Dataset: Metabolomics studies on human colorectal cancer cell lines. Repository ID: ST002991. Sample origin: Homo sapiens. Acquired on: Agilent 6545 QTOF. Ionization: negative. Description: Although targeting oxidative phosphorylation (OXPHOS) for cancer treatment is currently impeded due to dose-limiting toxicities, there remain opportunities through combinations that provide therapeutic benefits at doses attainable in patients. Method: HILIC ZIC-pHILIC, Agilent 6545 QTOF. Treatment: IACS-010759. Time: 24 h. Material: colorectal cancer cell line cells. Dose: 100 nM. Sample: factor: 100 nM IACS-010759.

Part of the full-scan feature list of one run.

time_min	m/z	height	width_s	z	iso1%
14.12	281.003	3.7e3	41	-	-
14.12	117.088	3.3e3	22	-	-
14.13	203.092	3.2e3	22	-	-
14.16	205.089	3.9e3	11	-	-
14.16	326.031	3.4e3	25	-	-
14.16	222.044	2.1e3	26	-	-
14.18	228.950	2.2e3	82	-	-
14.19	177.057	2.7e3	18	-	-
14.19	244.906	2.6e3	113	-	-
14.19	326.051	2.3e3	8	-	-
14.20	177.041	4.7e3	18	-	-
14.20	444.996	3.1e3	16	-	-
14.21	212.041	5.2e3	20	-	-
14.23	188.939	6.1e3	164	-	-
14.23	174.955	5.6e3	10	-	-
14.24	211.061	3.3e3	20	-	-
14.24	203.110	2.2e3	12	-	-
14.25	247.455	2.4e3	9	-	-
14.27	205.077	6.1e3	5	-	-
14.27	174.972	3.3e3	10	-	-
14.27	331.001	2.7e3	7	-	-
14.28	189.076	2.6e3	59	-	-
14.29	167.071	4.7e3	20	-	-
14.29	416.111	3.0e3	33	-	-
14.29	189.033	2.8e3	16	-	-
14.30	175.061	3.0e3	23	-	-
14.31	156.947	2.8e3	26	-	-
14.31	353.102	2.5e3	10	-	-
14.33	164.983	2.5e3	4	-	-
14.34	120.053	5.5e3	9	-	-
14.37	154.062	2.6e3	12	-	-
14.38	288.021	2.2e3	19	-	-
14.39	331.001	2.8e3	9	-	-
14.40	560.900	5.7e3	5	-	-
14.40	251.120	2.1e3	20	-	-
14.41	251.101	4.5e3	16	-	-
14.41	418.098	3.2e3	5	-	-
14.41	175.078	2.2e3	23	-	-
14.42	173.082	9.5e3	18	-	-
14.42	173.098	4.4e3	18	-	-
14.42	311.189	2.4e3	17	-	-
14.46	132.030	2.7e3	22	-	-
14.46	156.950	2.6e3	15	-	-
14.46	175.068	2.1e3	5	-	-
14.55	309.996	2.5e3	15	-	-
14.57	279.052	3.0e3	9	-	-
14.58	111.033	5.3e3	23	-	-
14.58	207.030	2.3e3	22	-	-
14.59	418.099	3.4e3	9	-	-
14.59	220.007	2.1e3	20	-	-
14.59	194.994	2.1e3	24	-	-
14.60	75.009	7.1e3	18	-	-
14.60	335.012	6.1e3	22	-	-
14.60	75.020	3.8e3	18	-	-
14.60	494.995	2.6e3	8	-	-
14.60	603.988	2.4e3	7	-	-
14.60	335.993	2.3e3	24	-	-
14.62	386.972	6.3e3	20	1	25
14.62	326.052	2.1e3	17	-	-
14.63	287.072	8.8e3	23	-	-
14.63	309.015	6.2e3	22	-	-
14.63	288.054	2.7e3	22	-	-
14.64	137.049	3.6e3	21	-	-
14.65	240.006	3.8e3	21	-	-
14.65	386.995	3.4e3	10	-	-
14.65	315.984	2.9e3	24	-	-
14.67	238.025	3.7e3	22	-	-
14.67	130.023	2.3e3	24	-	-
14.68	317.002	5.2e3	24	-	-
14.68	279.056	3.0e3	3	-	-
14.68	233.067	2.3e3	9	-	-
14.69	330.980	5.4e3	292	-	-
14.69	295.105	2.6e3	12	-	-
14.72	316.981	1.0e4	23	-	-
14.72	238.007	7.8e3	21	-	-
14.72	117.019	4.2e3	23	-	-
14.73	295.084	5.0e3	17	-	-
14.73	333.995	3.3e3	22	-	-
14.73	117.033	2.7e3	16	-	-
14.74	386.995	2.5e3	4	-	-
14.74	353.100	2.1e3	5	-	-
14.75	308.012	3.0e3	20	-	-
14.75	255.035	2.2e3	15	-	-
14.76	202.067	4.1e3	25	-	-
14.76	383.145	3.0e3	14	-	-
14.76	494.995	2.4e3	6	-	-
14.77	202.048	8.3e3	24	-	-
14.77	85.041	8.2e3	32	-	-
14.77	148.041	2.4e3	24	-	-
14.77	201.077	2.2e3	28	-	-
14.78	394.997	4.0e3	33	-	-
14.78	469.944	3.5e3	80	-	-
14.80	383.122	5.3e3	16	1	26
14.80	444.997	3.2e3	51	-	-
14.80	247.457	2.4e3	6	-	-
14.82	151.076	6.2e3	20	-	-
14.82	189.033	2.7e3	24	-	-
14.84	166.029	2.7e3	9	-	-
14.85	166.014	3.7e3	16	-	-
14.85	242.041	3.7e3	25	-	-
14.86	187.061	3.5e3	32	-	-
14.86	477.729	2.2e3	7	-	-
14.87	167.037	1.0e4	20	-	-
14.87	171.000	6.5e3	9	-	-
14.87	246.047	4.0e3	18	-	-
14.87	326.032	3.7e3	37	-	-
14.89	156.946	3.6e3	28	-	-
14.89	356.030	2.3e3	16	-	-
14.89	247.452	2.3e3	5	-	-
14.89	342.025	2.2e3	51	-	-
14.89	326.054	2.1e3	10	-	-
14.90	544.993	2.5e3	15	-	-
14.91	353.083	3.6e3	5	-	-
14.92	354.054	8.5e3	21	1	24
14.92	120.053	4.5e3	5	-	-
14.92	101.025	3.4e3	24	-	-
14.92	203.056	2.7e3	23	-	-
14.92	603.988	2.6e3	16	-	-
14.93	313.952	4.2e3	32	-	-
14.93	435.106	3.7e3	31	-	-
14.93	355.033	3.4e3	24	-	-
14.94	149.060	3.5e3	22	-	-
14.94	140.072	2.4e3	47	-	-
14.95	560.900	5.6e3	18	-	-
14.95	305.044	2.8e3	30	-	-
14.98	138.001	4.2e3	239	-	-
14.98	171.012	4.0e3	35	-	-
14.98	326.030	3.5e3	7	-	-
14.99	191.072	8.0e3	19	-	-
15.00	149.045	7.6e3	19	-	-
15.00	325.205	2.2e3	15	-	-
15.02	71.024	1.0e4	28	-	-
15.02	326.035	3.7e3	6	-	-
15.02	211.001	2.5e3	14	-	-
15.03	239.158	3.1e3	24	-	-
15.03	294.903	2.2e3	12	-	-
15.04	116.007	3.8e3	28	-	-
15.04	116.020	2.1e3	19	-	-
15.05	189.076	3.1e3	39	-	-
15.05	331.001	2.4e3	20	-	-
15.07	100.934	3.2e3	143	-	-
15.07	391.092	2.5e3	72	-	-
15.07	326.053	2.4e3	8	-	-
15.08	120.053	4.3e3	9	-	-
15.08	406.901	2.2e3	34	-	-
15.09	252.065	3.9e3	26	-	-
15.09	416.112	3.3e3	32	-	-
15.09	329.116	2.2e3	94	-	-
15.10	252.085	2.6e3	12	-	-
15.10	1036.005	2.5e3	26	-	-
15.10	477.730	2.1e3	38	-	-
15.11	311.189	2.9e3	15	-	-
15.12	235.972	3.2e3	47	-	-
15.12	233.039	2.7e3	20	-	-
15.12	179.035	2.4e3	20	-	-
15.13	228.931	3.5e3	35	-	-
15.14	418.099	3.5e3	16	-	-
15.14	103.004	2.7e3	25	-	-
15.14	247.451	2.3e3	5	-	-
15.16	163.040	5.9e3	24	-	-
15.16	96.990	3.7e3	11	-	-
15.16	494.995	2.8e3	16	-	-
15.17	373.083	2.9e3	168	-	-
15.18	310.922	2.6e3	7	-	-
15.19	257.925	2.3e3	4	-	-
15.20	544.991	2.5e3	7	-	-
15.22	314.929	2.7e3	39	-	-
15.22	354.075	2.1e3	9	-	-
15.24	163.025	1.0e4	22	-	-
15.24	170.997	6.9e3	35	-	-
15.24	297.153	2.5e3	51	-	-
15.24	526.069	2.5e3	20	-	-
15.25	188.956	3.1e3	37	-	-
15.25	325.205	2.6e3	30	-	-
15.26	311.188	3.2e3	19	-	-
15.26	189.036	3.1e3	40	-	-
15.26	294.902	3.0e3	18	-	-
15.26	420.852	2.2e3	17	-	-
15.27	164.038	5.4e3	18	-	-
15.28	269.034	3.0e3	17	-	-
15.28	164.053	2.2e3	16	-	-
15.29	394.998	3.8e3	121	-	-
15.29	411.089	3.2e3	38	1	44
15.29	233.039	2.9e3	18	-	-
15.29	235.025	2.1e3	31	-	-
15.30	292.911	4.9e3	33	-	-
15.30	156.948	4.5e3	33	-	-
15.30	122.982	3.2e3	50	-	-
15.31	115.921	6.2e3	218	-	-
15.31	127.026	6.1e3	25	-	-
15.31	127.040	4.0e3	23	-	-
15.33	136.951	8.6e3	42	-	-
15.34	353.081	5.5e3	45	1	38
15.34	365.001	2.6e3	15	-	-
15.34	391.907	2.5e3	27	-	-
15.35	155.962	3.2e3	43	-	-
15.36	155.947	6.1e3	41	-	-
15.36	78.968	3.1e3	71	-	-
15.36	293.890	2.9e3	26	-	-
15.36	247.450	2.4e3	6	-	-
15.36	326.052	2.2e3	14	-	-
15.37	173.974	7.0e3	45	-	-
15.37	560.899	6.3e3	13	-	-
15.37	115.934	3.0e3	219	-	-
15.38	269.014	4.4e3	18	-	-
15.38	242.051	2.6e3	15	-	-
15.39	337.925	5.4e3	41	-	-
15.39	526.040	3.4e3	34	1	36
15.39	159.066	2.9e3	24	-	-
15.40	420.853	2.2e3	9	-	-
15.43	137.987	8.2e3	225	-	-
15.43	258.940	4.0e3	78	-	-
15.43	331.000	2.4e3	4	-	-
15.43	257.934	2.4e3	9	-	-
15.43	139.998	2.2e3	12	-	-
15.43	358.879	2.1e3	40	-	-
15.44	113.024	3.1e3	26	-	-
15.48	494.992	2.6e3	8	-	-
15.49	418.099	3.4e3	16	-	-
15.51	179.035	7.0e3	19	-	-
15.51	87.009	3.9e3	22	-	-
15.51	87.020	3.1e3	26	-	-
15.52	89.037	3.5e3	32	-	-
15.53	89.024	6.9e3	32	-	-
15.53	344.999	3.0e3	102	-	-
15.54	166.069	3.5e3	34	-	-
15.54	603.986	2.6e3	5	-	-
15.56	179.072	4.6e3	19	-	-
15.57	308.118	1.0e4	22	1	16
15.57	283.029	4.0e3	28	-	-
15.57	283.050	2.1e3	14	-	-
15.58	664.114	2.2e3	21	-	-
15.61	361.007	3.9e3	24	-	-
15.61	382.549	2.7e3	18	2	50
15.61	342.024	2.5e3	35	-	-
15.63	234.923	7.1e3	18	-	-
15.63	346.892	6.1e3	14	-	-
15.64	132.868	4.5e3	29	-	-
15.64	344.040	3.2e3	41	-	-
15.64	288.995	2.6e3	24	-	-
15.64	426.076	2.5e3	8	-	-
15.64	253.111	2.3e3	11	-	-
15.64	332.914	2.1e3	21	-	-
15.65	252.034	3.9e3	30	-	-
15.65	160.842	2.2e3	20	-	-
15.66	252.014	7.0e3	30	1	25
15.66	174.828	6.8e3	36	-	-
15.66	958.968	6.0e3	30	-	-
15.66	258.940	5.7e3	54	-	-
15.66	118.900	4.1e3	24	-	-
15.66	309.101	3.7e3	25	-	-
15.67	766.105	3.9e3	19	1	37
15.69	270.898	3.0e3	34	-	-
15.69	297.822	2.6e3	16	-	-
15.70	289.908	4.7e3	37	-	-
15.70	254.881	2.1e3	28	-	-
15.71	209.951	8.5e3	30	-	-
15.71	289.088	7.3e3	15	-	-
15.71	312.907	6.6e3	19	-	-
15.71	336.898	6.5e3	80	-	-
15.71	168.851	5.6e3	34	-	-
15.71	288.973	5.3e3	45	-	-
15.71	255.821	4.1e3	14	-	-
15.71	330.918	3.8e3	18	-	-
15.71	253.092	3.7e3	24	-	-
15.71	257.937	3.6e3	50	-	-
15.71	289.927	2.3e3	18	-	-
15.71	255.840	2.1e3	13	-	-
15.71	276.930	2.1e3	22	-	-
15.71	123.902	2.1e3	31	-	-
15.72	94.925	6.5e3	19	-	-
15.72	233.942	5.9e3	53	-	-
15.72	434.098	4.6e3	21	-	-
15.72	214.914	4.3e3	55	-	-
15.72	257.818	4.1e3	17	-	-
15.72	194.906	3.1e3	90	-	-
15.72	336.919	3.0e3	35	-	-
15.72	330.938	2.1e3	20	-	-
15.73	92.928	9.9e3	20	-	-
15.73	92.940	4.7e3	20	-	-
15.73	94.937	3.6e3	18	-	-
15.73	195.811	3.3e3	12	-	-
15.74	211.931	7.5e3	32	-	-
15.74	290.907	3.3e3	36	-	-
15.74	314.904	3.3e3	19	-	-
15.74	436.086	3.1e3	44	-	-
15.74	214.931	2.8e3	49	-	-
15.74	176.826	2.4e3	34	-	-
15.74	118.915	2.2e3	31	-	-
15.74	332.857	2.1e3	30	-	-
15.75	197.807	3.6e3	14	-	-
15.75	219.845	2.3e3	14	-	-
15.75	162.839	2.3e3	18	-	-
15.76	172.847	7.1e3	35	-	-
15.76	268.900	6.5e3	38	-	-
15.76	154.037	5.7e3	37	-	-
15.76	312.927	3.6e3	5	-	-
15.76	268.920	3.4e3	40	-	-
15.76	154.053	3.2e3	51	-	-
15.76	350.867	3.1e3	38	-	-
15.78	346.055	5.6e3	20	1	21
15.78	212.931	5.5e3	30	-	-
15.78	310.922	3.2e3	24	-	-
15.78	311.908	2.4e3	30	-	-
15.79	170.848	8.4e3	35	-	-
15.79	80.928	6.4e3	24	-	-
15.79	78.930	5.0e3	29	-	-
15.79	150.889	2.7e3	25	-	-
15.79	169.834	2.7e3	31	-	-
15.80	196.903	4.7e3	40	-	-
15.80	196.920	2.8e3	25	-	-
15.80	368.045	2.6e3	18	-	-
15.80	366.908	2.5e3	28	-	-
15.81	78.919	1.0e4	26	-	-
15.81	291.085	8.0e3	18	-	-
15.81	234.940	4.3e3	9	-	-
15.81	174.844	3.3e3	36	-	-
15.81	159.030	2.7e3	19	-	-
15.81	132.882	2.4e3	31	-	-
15.81	167.836	2.4e3	25	-	-
15.83	287.911	1.0e4	39	-	-
15.83	348.868	9.5e3	31	-	-
15.83	346.892	6.2e3	7	-	-
15.83	348.889	4.7e3	19	-	-
15.83	346.076	2.8e3	10	-	-
15.83	136.863	2.7e3	24	-	-
15.83	288.996	2.6e3	14	-	-
15.84	234.924	9.1e3	32	-	-
15.84	290.069	5.0e3	18	-	-
15.85	287.930	4.8e3	37	-	-
15.85	191.017	2.7e3	213	-	-
15.85	189.076	2.5e3	26	-	-
15.85	290.088	2.4e3	13	-	-
15.87	369.042	7.6e3	20	-	-
15.87	364.888	6.9e3	42	-	-
15.88	366.885	4.4e3	39	-	-
15.88	211.949	3.5e3	12	-	-
15.89	269.013	2.3e3	24	-	-
15.90	134.865	6.0e3	28	-	-
15.90	289.928	2.2e3	18	-	-
15.91	190.997	2.2e3	83	-	-
15.92	369.063	3.9e3	20	-	-
15.92	219.063	3.1e3	18	-	-
15.92	222.083	3.0e3	20	-	-
15.92	139.015	2.6e3	68	-	-
15.93	348.889	4.2e3	6	-	-
15.93	171.833	2.6e3	32	-	-
15.93	247.448	2.1e3	5	-	-
15.95	217.066	7.7e3	21	-	-
15.95	326.031	3.8e3	50	-	-
15.96	138.019	2.1e3	18	-	-
15.97	544.990	2.7e3	10	-	-
15.98	364.910	3.5e3	42	-	-
15.98	170.045	3.3e3	21	-	-
15.98	353.084	2.6e3	5	-	-
15.98	477.727	2.3e3	47	-	-
15.99	222.065	6.0e3	20	-	-
15.99	219.045	5.5e3	18	-	-
15.99	213.088	2.8e3	22	-	-
15.99	383.175	2.5e3	14	-	-
16.00	331.000	3.0e3	41	-	-
16.00	168.044	2.3e3	23	-	-
16.00	250.974	2.2e3	5	-	-
16.01	234.922	7.6e3	12	-	-
16.01	684.082	4.4e3	18	1	28
16.01	346.892	4.4e3	4	-	-
16.01	310.922	3.9e3	9	-	-
16.02	181.071	7.4e3	24	-	-
16.02	96.988	4.7e3	7	-	-
16.02	181.088	4.0e3	25	-	-
16.02	186.088	3.1e3	20	-	-
16.04	281.003	2.4e3	13	-	-
16.05	746.055	2.7e3	15	-	-
16.05	189.036	2.2e3	8	-	-
16.06	173.045	4.9e3	8	-	-
16.06	111.001	2.2e3	15	-	-
16.07	562.034	3.9e3	20	-	-
16.07	418.098	3.3e3	3	-	-
16.08	540.078	6.7e3	12	-	-
16.08	238.978	3.6e3	166	-	-
16.10	274.881	2.4e3	22	-	-
16.11	87.045	1.0e4	18	1	9
16.11	165.056	6.8e3	11	-	-
16.11	87.057	5.7e3	18	-	-
16.11	235.953	4.2e3	31	-	-
16.11	724.073	3.1e3	19	1	36
16.11	416.111	2.1e3	11	-	-
16.13	131.035	5.4e3	19	-	-
16.14	444.995	2.8e3	22	-	-
16.15	157.036	3.2e3	21	-	-
16.15	494.994	2.6e3	9	-	-
16.16	239.158	3.7e3	43	-	-
16.17	310.922	5.3e3	12	-	-
16.17	391.907	3.0e3	17	-	-
16.17	314.929	2.9e3	21	-	-
16.17	370.868	2.6e3	23	-	-
16.17	526.039	2.3e3	20	-	-
16.18	293.890	3.9e3	20	-	-
16.19	313.951	7.1e3	20	-	-
16.19	157.051	2.3e3	30	-	-
